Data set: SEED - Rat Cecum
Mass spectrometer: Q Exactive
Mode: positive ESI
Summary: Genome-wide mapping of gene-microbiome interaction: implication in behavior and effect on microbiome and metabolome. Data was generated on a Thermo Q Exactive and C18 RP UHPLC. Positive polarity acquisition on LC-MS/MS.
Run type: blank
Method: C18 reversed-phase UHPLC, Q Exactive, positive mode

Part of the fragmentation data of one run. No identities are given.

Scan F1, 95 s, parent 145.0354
# Ion m/z | rel. int.
122.0193 | 100
84.9599 | 18
97.0077 | 11
121.9661 | 10
104.0088 | 4
102.9705 | 2
62.9296 | 1
103.9560 | 1
78.9974 | 1

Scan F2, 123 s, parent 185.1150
# Ion m/z | rel. int.
185.1149 | 100
84.9597 | 80
102.9704 | 13
138.0549 | 12
145.1047 | 9
143.9966 | 8
120.9647 | 7
119.9950 | 7

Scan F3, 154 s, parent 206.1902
# Ion m/z | rel. int.
206.1902 | 100
115.9640 | 66
113.9637 | 52
114.9648 | 21
131.9740 | 17
133.9744 | 15
132.9765 | 10
72.9375 | 6
184.0013 | 3
165.9911 | 3
155.9913 | 2
162.1280 | 2
154.9897 | 2
148.1126 | 2
73.9379 | 2
156.9910 | 2
134.0952 | 2
90.9476 | 1

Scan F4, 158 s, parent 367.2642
# Ion m/z | rel. int.
367.2650 | 100
342.6712 | 8
258.1303 | 8
223.0890 | 8

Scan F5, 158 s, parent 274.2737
# Ion m/z | rel. int.
274.2757 | 100
88.0759 | 9
70.0653 | 7
145.8757 | 6
99.0020 | 6

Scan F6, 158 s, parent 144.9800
# Ion m/z | rel. int.
121.9661 | 100
62.9294 | 20
103.9555 | 14
144.9822 | 4
122.9700 | 1

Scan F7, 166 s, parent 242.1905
# Ion m/z | rel. int.
242.1917 | 100
76.9547 | 5
165.0849 | 5
64.9136 | 4

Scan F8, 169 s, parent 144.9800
# Ion m/z | rel. int.
121.9662 | 100
62.9295 | 20
103.9556 | 13
144.9823 | 4

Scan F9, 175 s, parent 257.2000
# Ion m/z | rel. int.
257.2015 | 100
69.0399 | 5
80.0235 | 4

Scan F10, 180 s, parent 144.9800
# Ion m/z | rel. int.
121.9662 | 100
62.9295 | 19
103.9556 | 14
144.9821 | 3
120.9649 | 2

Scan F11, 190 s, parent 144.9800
# Ion m/z | rel. int.
121.9662 | 100
62.9295 | 20
103.9556 | 14
144.9821 | 4
120.9647 | 3

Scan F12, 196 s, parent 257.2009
# Ion m/z | rel. int.
257.2009 | 100
95.9593 | 5
76.0893 | 5

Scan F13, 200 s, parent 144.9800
# Ion m/z | rel. int.
121.9662 | 100
62.9295 | 18
103.9556 | 12
144.9821 | 5
120.9651 | 3

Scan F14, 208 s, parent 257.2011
# Ion m/z | rel. int.
257.2019 | 100
173.8759 | 7
85.9357 | 5

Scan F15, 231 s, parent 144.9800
# Ion m/z | rel. int.
121.9662 | 100
62.9295 | 20
103.9555 | 10
144.9828 | 5
120.9654 | 3

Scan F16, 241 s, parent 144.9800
# Ion m/z | rel. int.
121.9662 | 100
62.9295 | 19
103.9555 | 12
144.9823 | 4
120.9649 | 3

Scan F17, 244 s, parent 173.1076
# Ion m/z | rel. int.
173.1069 | 100
87.0189 | 2
118.9674 | 1
157.0878 | 1

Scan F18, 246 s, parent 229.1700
# Ion m/z | rel. int.
229.1702 | 100
120.9736 | 4
194.0459 | 4

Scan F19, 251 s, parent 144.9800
# Ion m/z | rel. int.
121.9662 | 100
62.9295 | 23
103.9558 | 14
144.9828 | 4
120.9655 | 4

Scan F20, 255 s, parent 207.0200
# Ion m/z | rel. int.
115.9642 | 100
133.9747 | 30
184.0014 | 15
165.9911 | 4
116.9720 | 4
174.9399 | 2
153.8236 | 2
145.0506 | 2
67.9969 | 2

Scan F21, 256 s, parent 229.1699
# Ion m/z | rel. int.
229.1699 | 100
168.1738 | 4
77.8714 | 4
62.9332 | 4
91.0964 | 3

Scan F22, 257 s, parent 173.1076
# Ion m/z | rel. int.
173.1068 | 100
87.0188 | 2
155.2396 | 1
94.6496 | 1
100.7855 | 1

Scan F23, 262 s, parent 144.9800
# Ion m/z | rel. int.
121.9662 | 100
62.9295 | 20
103.9557 | 13
144.9823 | 4
120.9651 | 2

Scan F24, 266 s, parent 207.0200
# Ion m/z | rel. int.
115.9641 | 100
133.9744 | 25
184.0018 | 10
165.9914 | 8
156.9905 | 3
78.9562 | 1

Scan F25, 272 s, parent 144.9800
# Ion m/z | rel. int.
121.9662 | 100
62.9295 | 19
103.9557 | 13
144.9821 | 5
120.9651 | 4

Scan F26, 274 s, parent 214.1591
# Ion m/z | rel. int.
214.1589 | 100
149.9404 | 22
131.9296 | 9
79.0108 | 5

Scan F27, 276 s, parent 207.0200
# Ion m/z | rel. int.
115.9641 | 100
133.9748 | 27
184.0020 | 9
165.9911 | 6
116.9725 | 2
188.2129 | 2
77.0290 | 1
89.9074 | 1

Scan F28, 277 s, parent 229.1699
# Ion m/z | rel. int.
229.1698 | 100
149.1732 | 6
62.8977 | 5
131.0492 | 5
51.9790 | 4

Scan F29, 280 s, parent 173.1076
# Ion m/z | rel. int.
173.1069 | 100
87.0193 | 3
118.9675 | 2

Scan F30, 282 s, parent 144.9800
# Ion m/z | rel. int.
121.9662 | 100
62.9295 | 16
103.9557 | 12
144.9821 | 5
120.9650 | 4

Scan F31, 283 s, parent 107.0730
# Ion m/z | rel. int.
107.0731 | 100
92.0498 | 6
79.0544 | 6
67.0547 | 3
87.0007 | 3
82.0419 | 3

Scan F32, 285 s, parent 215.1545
# Ion m/z | rel. int.
215.1540 | 100
151.9403 | 14
133.9307 | 7
88.1100 | 5

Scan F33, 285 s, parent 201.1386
# Ion m/z | rel. int.
201.1384 | 100
159.1141 | 1
115.9640 | 1
135.9707 | 1
160.0504 | 1

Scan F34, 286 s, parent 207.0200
# Ion m/z | rel. int.
115.9641 | 100
133.9749 | 28
184.0003 | 14
165.9908 | 8
148.1122 | 3
116.9731 | 2

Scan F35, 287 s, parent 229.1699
# Ion m/z | rel. int.
229.1697 | 100
167.2055 | 4
213.0605 | 4

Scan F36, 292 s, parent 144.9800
# Ion m/z | rel. int.
121.9662 | 100
62.9295 | 21
103.9556 | 13
144.9825 | 5
120.9654 | 2

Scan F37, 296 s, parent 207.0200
# Ion m/z | rel. int.
115.9641 | 100
133.9746 | 25
184.0014 | 11
165.9911 | 7
156.9906 | 2
116.9727 | 2
138.9801 | 2
86.8921 | 1
95.1008 | 1

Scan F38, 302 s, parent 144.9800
# Ion m/z | rel. int.
121.9662 | 100
62.9295 | 20
103.9557 | 12
144.9824 | 4
120.9651 | 3

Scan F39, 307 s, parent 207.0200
# Ion m/z | rel. int.
115.9641 | 100
133.9748 | 26
184.0013 | 9
165.9911 | 8
148.1119 | 3
134.0970 | 2
156.9906 | 2
116.9721 | 2
113.0755 | 1
67.8863 | 1

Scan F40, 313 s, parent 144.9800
# Ion m/z | rel. int.
121.9662 | 100
62.9295 | 18
103.9556 | 13
144.9822 | 4
120.9651 | 2
122.9696 | 1

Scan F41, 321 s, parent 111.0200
# Ion m/z | rel. int.
70.0658 | 100
88.0046 | 74
83.0608 | 44
89.0026 | 37
70.0292 | 35

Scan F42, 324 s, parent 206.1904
# Ion m/z | rel. int.
206.1906 | 100
115.9641 | 49
133.9744 | 13
184.0027 | 5
165.9903 | 3
134.0965 | 2
93.0682 | 2
57.0339 | 1

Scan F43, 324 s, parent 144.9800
# Ion m/z | rel. int.
121.9662 | 100
62.9294 | 19
103.9556 | 13
144.9821 | 4
80.9399 | 1
122.9697 | 1

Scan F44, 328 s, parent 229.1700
# Ion m/z | rel. int.
229.1695 | 100
211.1273 | 9
57.9020 | 4

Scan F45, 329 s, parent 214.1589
# Ion m/z | rel. int.
87.9771 | 100
173.9891 | 96
214.1599 | 79
155.0154 | 10
89.9365 | 10

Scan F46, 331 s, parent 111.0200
# Ion m/z | rel. int.
83.0607 | 100
70.0653 | 43
69.0450 | 29
89.9125 | 21

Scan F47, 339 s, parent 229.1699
# Ion m/z | rel. int.
229.1699 | 100
83.8990 | 4
61.8885 | 4
95.0650 | 4

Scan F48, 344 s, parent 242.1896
# Ion m/z | rel. int.
242.1922 | 100
184.8897 | 9
59.9750 | 5

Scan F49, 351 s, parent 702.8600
# Ion m/z | rel. int.
226.9517 | 100
158.9640 | 70
90.9767 | 63
362.9259 | 8
646.9911 | 2
334.1946 | 2
230.9162 | 2
189.8235 | 2
562.8483 | 2
308.2300 | 2
133.0231 | 2
134.8684 | 2
114.1516 | 2
54.0715 | 1
62.9826 | 1

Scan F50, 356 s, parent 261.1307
# Ion m/z | rel. int.
261.1307 | 100
58.0655 | 5
60.0552 | 4
75.0980 | 4
106.8902 | 4

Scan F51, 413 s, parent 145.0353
# Ion m/z | rel. int.
122.0192 | 100
84.9598 | 13
121.9661 | 12
97.0076 | 9
104.0085 | 4
145.0358 | 2
126.9552 | 1
62.9293 | 1
78.9971 | 1
102.9705 | 1

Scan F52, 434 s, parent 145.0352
# Ion m/z | rel. int.
122.0192 | 100
84.9597 | 17
121.9662 | 12
97.0077 | 9
104.0086 | 4
62.9295 | 2
103.9556 | 1
78.9973 | 1
102.9697 | 1

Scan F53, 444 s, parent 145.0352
# Ion m/z | rel. int.
122.0192 | 100
84.9597 | 16
121.9660 | 12
97.0075 | 10
104.0084 | 3
78.9971 | 3
102.9700 | 1

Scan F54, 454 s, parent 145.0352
# Ion m/z | rel. int.
122.0192 | 100
84.9598 | 14
121.9661 | 13
97.0077 | 9
104.0086 | 4
102.9705 | 3
62.9294 | 2
78.9973 | 1

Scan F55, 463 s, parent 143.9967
# Ion m/z | rel. int.
84.9598 | 100
122.0192 | 66
120.0235 | 50
102.9702 | 17
97.0076 | 15
121.9662 | 10
102.0131 | 6
120.9806 | 3
78.9971 | 3
104.0089 | 2
119.9515 | 2
83.9300 | 2
120.9651 | 2

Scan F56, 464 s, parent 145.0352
# Ion m/z | rel. int.
122.0192 | 100
84.9598 | 17
121.9663 | 12
97.0078 | 11
102.9703 | 3
104.0086 | 3
62.9294 | 1
145.0352 | 1
78.9973 | 1
120.0241 | 1

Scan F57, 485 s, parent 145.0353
# Ion m/z | rel. int.
122.0192 | 100
84.9598 | 17
121.9661 | 10
97.0075 | 9
102.9703 | 3
78.9973 | 2
104.0090 | 2
145.0357 | 2
123.0227 | 1
103.9556 | 1
62.9294 | 1

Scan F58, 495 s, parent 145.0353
# Ion m/z | rel. int.
122.0192 | 100
84.9597 | 14
121.9659 | 13
97.0075 | 8
102.9704 | 3
104.0088 | 2
78.9972 | 1
62.9294 | 1
145.0358 | 1

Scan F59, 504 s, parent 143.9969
# Ion m/z | rel. int.
84.9598 | 100
122.0192 | 54
120.0235 | 46
102.9702 | 16
97.0077 | 13
121.9662 | 6
102.0131 | 4
78.9971 | 2
120.9811 | 2
60.9868 | 2
102.9482 | 2
114.8447 | 1
126.9558 | 1
71.9522 | 1
143.9968 | 1

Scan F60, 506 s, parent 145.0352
# Ion m/z | rel. int.
122.0192 | 100
84.9597 | 18
121.9661 | 13
97.0077 | 9
102.9703 | 4
104.0085 | 4
62.9294 | 2
78.9973 | 2
123.0221 | 1
145.0349 | 1
